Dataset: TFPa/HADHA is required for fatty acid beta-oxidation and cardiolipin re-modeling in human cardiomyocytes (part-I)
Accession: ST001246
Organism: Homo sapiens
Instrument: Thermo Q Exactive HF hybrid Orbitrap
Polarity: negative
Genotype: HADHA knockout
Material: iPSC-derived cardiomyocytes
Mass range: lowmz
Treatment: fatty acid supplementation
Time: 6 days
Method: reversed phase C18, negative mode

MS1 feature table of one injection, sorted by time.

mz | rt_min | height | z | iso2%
508.3500 | 11.83 | 1.9e5 | - | -
208.3499 | 11.83 | 1.5e5 | - | -
469.2659 | 11.83 | 1.5e5 | - | -
439.2835 | 11.83 | 1.3e5 | - | -
154.9952 | 11.83 | 1.3e5 | - | -
215.8970 | 11.83 | 1.4e5 | - | -
160.9785 | 11.85 | 1.5e5 | - | -
212.0521 | 11.86 | 1.5e5 | - | -
705.5539 | 11.86 | 2.3e5 | 1 | -
619.4621 | 11.87 | 2.7e5 | - | -
143.1067 | 11.87 | 1.3e5 | - | -
941.7870 | 11.87 | 1.3e5 | - | -
391.1498 | 11.87 | 1.2e5 | - | -
119.9458 | 11.88 | 6.9e5 | - | -
160.9785 | 11.88 | 1.6e5 | - | -
1002.8105 | 11.89 | 1.4e5 | - | -
192.9578 | 11.89 | 1.2e5 | - | -
212.1283 | 11.90 | 5.4e5 | - | -
212.0865 | 11.93 | 7.7e5 | - | -
158.9381 | 11.93 | 2.5e5 | - | -
211.2264 | 11.93 | 2.1e5 | - | -
245.0678 | 11.93 | 1.6e5 | - | -
135.0347 | 11.93 | 1.5e5 | - | -
212.0485 | 11.95 | 1.6e5 | - | -
211.2288 | 11.96 | 1.8e5 | - | -
212.0156 | 11.96 | 6.1e5 | - | -
212.0900 | 11.98 | 3.6e5 | - | -
212.1287 | 11.99 | 6.4e5 | - | -
212.0556 | 11.99 | 2.3e5 | - | -
208.3520 | 11.99 | 1.4e5 | - | -
1074.8493 | 12.01 | 2.0e5 | 1 | -
1002.8115 | 12.01 | 2.0e5 | - | -
819.6410 | 12.03 | 3.4e5 | 1 | -
892.6811 | 12.03 | 1.5e5 | - | -
778.5961 | 12.03 | 1.3e5 | - | -
212.1346 | 12.03 | 4.1e5 | - | -
212.0490 | 12.03 | 1.6e5 | - | -
1001.8075 | 12.05 | 2.0e5 | - | -
620.4647 | 12.05 | 1.6e5 | - | -
192.9578 | 12.05 | 1.4e5 | - | -
